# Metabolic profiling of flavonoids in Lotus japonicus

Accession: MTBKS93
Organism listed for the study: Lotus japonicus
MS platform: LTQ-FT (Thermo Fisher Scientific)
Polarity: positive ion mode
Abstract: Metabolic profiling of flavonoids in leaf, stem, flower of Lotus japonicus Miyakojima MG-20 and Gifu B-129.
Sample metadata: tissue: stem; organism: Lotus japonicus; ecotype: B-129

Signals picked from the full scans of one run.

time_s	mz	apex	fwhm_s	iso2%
10	578.3094	2.1e4	3	-
10	378.0348	6.3e4	8	-
11	249.2058	5.0e4	10	-
14	821.9079	2.0e4	4	-
16	570.3259	2.2e4	5	-
19	249.2059	5.6e4	15	-
23	1126.6429	3.7e4	2	-
23	378.0348	5.0e4	6	-
23	380.0319	1.8e4	6	-
28	478.9837	1.8e4	5	-
29	480.9861	2.1e4	5	-
32	376.0379	6.1e4	31	-
32	550.8482	1.8e4	28	-
37	207.1609	9.6e4	3	-
40	377.0406	5.3e4	3	-
40	266.2324	6.3e4	14	-
40	249.2059	5.1e4	18	-
40	1118.6801	1.9e4	6	-
40	235.1803	1.6e4	9	-
43	378.0349	5.6e4	9	-
44	1125.6516	1.1e5	2	-
44	478.9884	1.8e4	3	-
47	378.0348	5.1e4	4	-
47	1101.6545	1.8e4	8	-
47	540.9520	3.8e4	3	-
48	550.8481	1.8e4	40	-
48	810.3914	6.9e4	3	-
50	376.0379	6.1e4	45	-
50	266.2324	5.9e4	13	-
50	271.1878	2.8e4	36	-
50	380.0319	1.8e4	33	-
51	821.4046	2.2e4	8	-
54	540.6114	3.7e4	3	-
54	570.3221	1.9e4	3	-
56	610.2708	6.1e4	4	-
56	235.1803	1.7e4	5	-
59	249.2058	4.7e4	10	-
59	562.8429	1.7e4	56	-
60	1118.6794	2.0e4	9	-
62	266.2324	5.8e4	13	-
62	1101.6545	2.1e4	12	-
62	235.1805	1.7e4	6	-
66	1119.6850	7.7e4	2	-
66	271.1877	2.8e4	4	-
68	249.2059	4.9e4	10	-
69	1118.6796	2.1e4	8	-
71	271.1877	2.3e4	4	-
75	266.2324	5.8e4	8	-
76	380.0318	1.6e4	4	-
77	249.2059	4.3e4	8	-
79	271.1878	2.8e4	15	-
79	266.2324	6.0e4	16	-
81	570.3233	2.3e4	3	-
82	1101.6548	2.2e4	16	-
82	1118.6802	2.0e4	8	-
83	540.9470	2.8e4	3	-
86	610.2714	5.9e4	5	-
86	816.9676	1.8e4	3	-
87	1125.6445	1.0e5	2	-
88	249.2059	4.7e4	10	-
89	1125.6488	7.8e4	4	-
90	380.0320	2.2e4	35	-
90	561.8318	2.2e4	47	-
94	271.1878	2.2e4	8	-
97	266.2324	5.7e4	9	-
97	249.2059	4.5e4	9	-
99	810.3881	8.1e4	5	-
100	1125.6468	6.3e4	3	-
100	376.0378	5.1e4	5	-
101	378.0349	5.1e4	25	-
103	540.9463	1.8e4	3	-
105	249.2058	4.5e4	5	-
106	376.0378	4.8e4	6	-
106	1118.6798	1.7e4	8	-
108	266.2324	5.0e4	8	-
108	810.3972	7.8e4	3	-
108	814.9703	1.6e4	5	-
109	249.2058	4.4e4	4	-
110	376.0378	5.4e4	4	-
110	271.1878	2.2e4	8	-
111	249.2058	3.9e4	4	-
112	1126.6391	2.2e4	5	-
113	480.9819	1.9e4	7	-
116	376.0378	4.2e4	4	-
116	271.1878	2.4e4	8	-
119	379.0384	3.5e4	3	-
119	378.0349	4.8e4	11	-
120	376.0378	4.7e4	6	-
124	266.2324	5.0e4	11	-
124	271.1878	2.3e4	8	-
125	816.9612	2.2e4	5	-
127	376.0379	4.6e4	10	-
129	378.0350	4.5e4	13	-
129	817.9881	1.6e4	38	-
134	271.1877	1.8e4	3	-
136	249.2059	4.1e4	9	-
136	610.2696	5.7e4	5	-
139	376.0379	4.6e4	6	-
141	249.2058	3.5e4	4	-
144	207.1616	9.8e4	2	-
144	376.0380	4.2e4	32	-
144	561.8316	1.6e4	23	-
146	378.0350	4.3e4	14	-
147	480.9830	3.6e4	4	-
147	1101.6547	1.6e4	16	-
152	609.2640	9.2e4	4	-
155	249.2059	4.0e4	18	-
155	266.2324	3.6e4	4	-
156	378.0349	3.3e4	7	-
158	810.3963	7.2e4	6	-
158	482.9822	2.3e4	4	-
162	378.0350	3.9e4	32	-
163	266.2324	4.1e4	7	-
164	249.2059	3.8e4	4	-
164	540.6145	1.9e4	3	-
165	480.9840	3.5e4	3	-
167	478.9857	2.2e4	8	-
167	611.2897	2.0e4	3	-
168	249.2059	3.2e4	5	-
169	266.2324	3.8e4	7	-
169	814.9663	2.6e4	3	-
172	551.3517	2.6e4	84	-
175	266.2324	3.9e4	6	-
177	570.3245	1.6e4	3	-
179	376.0379	3.6e4	23	-
182	266.2324	3.2e4	5	-
182	1101.6546	1.6e4	37	-
186	249.2059	3.8e4	18	-
189	266.2324	3.5e4	8	-
189	271.1878	1.7e4	7	-
191	480.9856	2.5e4	4	-
192	266.2324	3.7e4	7	-
193	378.0350	3.1e4	8	-
196	249.2058	3.1e4	5	-
199	271.1878	1.9e4	10	-
201	380.0303	3.7e4	3	-
202	266.2325	3.3e4	12	-
203	249.2059	3.5e4	14	-
208	378.0350	3.4e4	20	-
212	207.1578	8.4e4	4	-
214	249.2058	3.1e4	3	-
215	480.9823	3.0e4	3	-
215	478.9854	2.2e4	3	-
218	249.2059	3.3e4	5	-
220	562.3415	2.0e4	63	-
221	250.2089	4.1e4	5	-
225	207.1572	8.3e4	7	-
225	378.0348	2.8e4	3	-
225	249.2058	2.7e4	4	-
230	609.2629	1.0e5	3	-
231	249.2059	3.7e4	7	-
231	376.0380	3.5e4	57	-
231	1125.6468	7.8e4	4	-
236	249.2059	3.1e4	5	-
239	266.2325	3.2e4	8	-
243	249.2059	2.8e4	7	-
244	480.9861	2.5e4	3	-
245	810.3958	5.4e4	3	-
245	811.9175	2.1e4	7	-
249	266.2325	2.6e4	5	-
251	1118.6774	2.5e4	8	-
253	249.2059	3.1e4	4	-
255	378.0350	3.1e4	7	-
255	266.2324	2.8e4	7	-
262	249.2059	3.6e4	9	-
262	266.2325	3.1e4	6	-
266	266.2324	3.4e4	9	-
268	249.2059	2.9e4	10	-
269	207.1600	7.1e4	6	-
269	1125.6432	5.0e4	3	-
273	380.0335	3.9e4	2	-
276	266.2325	2.9e4	9	-
282	249.2058	2.1e4	4	-
283	266.2323	2.5e4	4	-
283	280.9929	1.9e4	5	-
285	333.1583	5.2e4	3	-
286	378.0361	1.0e5	4	-
286	818.9813	2.5e4	39	-
286	611.2897	2.2e4	5	-
286	280.9929	2.8e4	6	-
290	265.0154	2.1e4	9	-
290	315.9409	1.8e4	4	-
291	562.8376	1.9e4	11	-
291	249.2060	1.8e4	5	-
292	570.3257	1.1e5	3	-
292	280.9930	3.6e4	4	-
292	299.9635	3.3e4	8	-
293	812.9892	3.0e4	4	-
293	213.0181	2.2e4	5	-
294	315.9410	2.4e4	3	-
296	299.9635	4.0e4	4	-
297	570.8267	3.1e4	9	-
297	315.9412	2.6e4	6	-
298	480.9838	2.1e4	19	-
299	208.0392	1.9e4	5	-
299	257.9770	1.6e4	16	-
300	280.9930	4.4e4	6	-
301	478.9863	2.0e4	11	-
301	265.0154	2.4e4	13	-
301	213.0181	1.9e4	5	-
302	249.2049	5.3e4	2	-
302	562.3360	2.4e4	20	-
303	299.9636	7.0e4	7	-
305	810.4132	5.2e4	2	-
307	610.2864	5.7e4	3	-
309	334.9117	2.6e4	7	-
309	570.3239	9.0e4	5	-
312	299.9635	8.7e4	4	-
313	213.0180	1.7e4	5	-
313	227.0099	1.7e4	11	-
314	315.9410	2.5e4	3	-
315	280.9930	3.2e4	5	-
315	334.9118	3.1e4	8	-
315	810.4144	2.8e4	21	-
315	333.1583	1.8e4	12	-
316	276.9474	2.1e4	14	-
317	378.0362	5.5e4	3	-
317	213.0182	2.3e4	5	-
317	296.9706	1.9e4	6	-
317	301.9612	1.8e4	11	-
318	480.9835	9.4e4	3	-
318	280.9930	2.8e4	5	-
318	570.8261	2.3e4	7	-
318	208.0392	1.7e4	6	-
321	810.9160	3.0e4	15	-
321	376.0348	9.0e4	3	-
322	1101.6955	2.0e4	9	-
322	1118.7231	1.7e4	6	-
323	271.1878	4.5e4	9	-
323	814.9876	4.1e4	5	-
323	816.9846	4.1e4	4	-
323	376.0380	2.2e4	7	-
323	561.8396	2.2e4	5	-
326	1124.6392	6.7e4	4	-
326	1141.6573	6.6e4	17	-
329	1126.6842	1.9e4	4	-
329	569.8268	1.8e4	18	-
331	562.8010	2.1e4	3	-
332	494.8080	2.1e4	5	-
336	245.1147	6.4e4	3	-
336	342.8593	2.3e4	3	-
337	1125.6839	3.3e4	6	-
341	714.5214	1.8e4	5	-
346	378.9820	2.1e4	4	-
346	378.0363	3.4e4	5	-
347	1124.6807	3.9e4	6	-
348	376.0380	1.8e4	7	-
350	557.1477	3.4e4	8	-
355	279.0473	1.9e4	5	-
358	867.2372	2.4e4	6	-
358	376.0379	2.3e4	11	-
358	249.2057	1.6e4	3	-
359	381.0791	3.2e4	6	-
359	543.1319	2.8e4	7	-
360	652.2292	1.8e4	6	-
361	490.1765	4.3e4	7	-
361	378.0348	2.4e4	5	-
362	439.1420	1.0e5	7	-
362	610.2837	3.8e4	67	-
362	396.2591	1.6e4	7	-
362	1124.6442	5.6e4	6	-
362	227.5581	2.5e4	7	-
363	504.1921	1.0e5	8	-
363	219.0264	2.7e4	4	-
363	411.1472	2.4e4	7	-
363	434.1868	2.0e4	7	-
363	258.0947	1.8e4	7	-
364	814.2815	5.5e4	7	-
364	233.0420	2.5e4	4	-
364	408.1385	2.1e4	6	-
364	378.0347	2.1e4	4	-
364	401.1309	2.0e4	9	-
364	374.1653	1.7e4	4	-
365	389.1652	6.8e4	7	-
365	735.2525	3.0e4	6	-
365	751.2264	1.7e4	7	-
367	689.2108	6.5e4	7	-
367	684.2553	3.9e4	6	-
368	219.0263	4.4e4	3	-
369	726.3590	3.6e4	6	-
369	249.2058	2.1e4	6	-
369	236.1128	2.1e4	11	-
369	721.2369	1.7e4	13	-
370	301.1869	3.6e4	5	-
371	249.2057	1.8e4	3	-
372	360.1499	1.8e4	11	-
375	381.0789	1.0e5	10	-
377	735.2527	2.2e4	5	-
377	396.0982	2.2e4	8	-
377	561.8398	1.8e4	19	-
378	1141.6565	3.7e4	21	-
378	374.1656	3.7e4	8	-
379	249.2058	2.4e4	8	-
380	347.0751	3.6e4	2	-
380	307.0424	3.7e4	10	-
380	291.0685	1.7e4	8	-
381	380.0311	6.7e4	3	-
381	293.0627	2.6e4	5	-
382	365.1045	3.0e4	3	-
384	249.2058	2.3e4	5	-
384	286.1125	8.7e4	3	-
385	869.2738	2.1e4	4	-
385	759.1632	1.7e4	4	-
385	810.9155	7.1e4	46	-
386	527.1580	7.4e4	11	-
386	785.2391	3.5e4	5	-
386	956.7988	2.1e4	3	-
386	777.2504	1.9e4	4	-
386	614.1814	1.8e4	6	-
386	1047.2977	1.6e4	9	-
386	366.1084	1.1e5	3	-
387	361.1530	6.8e4	5	-
387	378.0350	3.5e4	19	-
388	703.2696	2.5e4	11	-
388	353.6112	1.7e4	6	-
388	476.1608	1.7e4	15	-
388	1065.3111	1.6e4	9	-
388	704.1922	1.0e5	4	-
388	867.2357	6.3e4	6	-
389	458.1867	1.0e5	6	-
389	382.0825	8.0e4	12	-
389	325.1127	7.2e4	5	-
389	475.1768	4.8e4	14	-
389	383.0773	4.3e4	13	-
389	864.3192	1.9e4	6	-
389	684.2555	4.1e4	8	-
389	544.1354	3.5e4	12	-
389	1026.3716	2.5e4	7	-
389	342.1393	2.0e4	6	-
389	363.0687	1.6e4	5	-
390	525.1210	3.2e4	5	-
390	705.1845	6.2e4	7	-
390	490.1765	6.1e4	10	-
390	689.2107	3.3e4	8	-
390	504.1921	2.6e4	7	-
390	666.2453	2.0e4	4	-
390	846.3077	1.7e4	6	-
392	702.2661	9.1e4	12	-
392	1038.3400	2.5e4	7	-
393	696.2241	5.8e4	12	-
393	533.1549	3.5e4	15	-
393	1046.8299	3.0e4	12	-
393	1217.3864	2.9e4	10	-
393	249.2059	2.1e4	7	-
393	712.1989	2.0e4	13	-
393	883.7584	1.9e4	10	-
393	353.6110	1.8e4	5	-
393	503.2082	1.8e4	6	-
393	471.2182	1.7e4	5	-
394	875.2707	1.1e5	12	-
394	867.2819	7.4e4	11	-
394	1046.3284	5.1e4	10	-
394	525.1660	2.8e4	7	-
394	1103.7015	1.8e4	55	-
395	810.7281	2.0e4	5	-
395	883.2567	1.7e4	9	-
396	704.7137	8.5e4	13	-
396	249.2058	2.7e4	3	-
396	936.2296	1.9e4	5	-
397	704.1960	9.2e4	3	-
397	759.1628	5.1e4	8	-
397	594.1097	3.2e4	5	-
397	266.2323	2.0e4	9	-
398	769.1918	2.2e4	7	-
399	378.0349	3.2e4	10	-
399	249.2059	2.4e4	3	-
399	322.1495	2.3e4	7	-
400	305.1342	9.4e4	7	-
400	525.1653	2.7e4	2	-
402	249.2058	2.2e4	7	-
403	1125.6833	4.6e4	26	-
403	561.8398	1.9e4	27	-
404	255.0973	2.3e4	6	-
406	376.0379	3.8e4	44	-
407	903.2494	1.9e4	8	-
408	249.2058	2.3e4	6	-
409	366.1074	4.0e4	3	-
409	1126.6839	2.8e4	10	-
409	266.2324	1.8e4	9	-
411	1119.7252	3.6e4	52	-
412	266.2323	1.8e4	3	-
412	569.8264	1.7e4	25	-
413	810.4143	5.3e4	66	-
415	744.0827	1.8e4	9	-
415	609.2688	9.3e4	6	-
416	1118.7215	6.8e4	33	-
416	376.0379	3.6e4	14	-
416	347.2175	2.3e4	3	-
416	233.0626	1.6e4	5	-
417	782.3853	4.1e4	7	-
417	271.1854	5.9e4	3	-
417	228.1075	3.1e4	3	-
417	475.0743	1.6e4	5	-
418	457.1147	2.9e4	5	-
418	443.1370	7.1e4	6	-
418	821.1956	3.9e4	8	-
418	443.1244	2.2e4	6	-
418	233.0631	2.2e4	4	-
418	800.2662	2.1e4	9	-
419	1101.6480	2.2e4	5	-
